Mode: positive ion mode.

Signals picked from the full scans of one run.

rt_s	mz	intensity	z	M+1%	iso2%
133	332.179	4.4e3	-	-	-
133	646.319	4.3e3	2	63	-
133	593.326	1.1e4	1	24	-
133	446.260	9.8e3	-	-	-
133	372.706	6.5e3	-	-	-
133	513.797	6.1e3	2	36	-
133	513.543	5.7e3	2	65	-
133	318.165	4.3e3	-	-	-
133	482.758	3.9e3	-	-	-
134	517.265	1.2e4	-	-	-
134	384.185	7.0e3	2	39	-
134	729.408	6.3e3	1	39	-
134	359.267	4.9e3	-	-	-
134	239.966	4.0e3	-	-	-
134	411.240	3.7e3	-	-	-
134	472.756	1.8e4	2	49	-
134	409.720	1.1e4	2	42	-
134	302.687	8.2e3	-	-	-
134	409.968	8.2e3	-	-	-
134	630.341	4.7e3	-	-	-
134	256.459	4.1e3	-	-	-
134	356.206	3.7e3	-	-	-
134	345.705	1.8e4	2	33	-
134	540.608	1.6e4	3	90	-
134	485.359	1.3e4	-	-	-
134	545.950	4.6e3	3	125	-
134	394.718	4.0e3	-	-	-
134	408.737	3.7e3	2	80	-
135	302.195	2.1e4	-	-	-
135	606.315	6.9e3	2	66	-
135	438.719	5.1e3	-	-	-
135	599.248	4.6e3	-	-	-
135	546.786	3.7e3	2	70	-
135	236.073	3.8e3	-	-	-
135	480.261	1.1e4	2	49	-
135	536.804	8.0e3	-	-	-
135	605.308	5.7e3	2	64	-
135	337.186	5.4e3	-	-	-
135	457.908	4.7e3	3	76	-
135	323.199	4.5e3	2	35	-
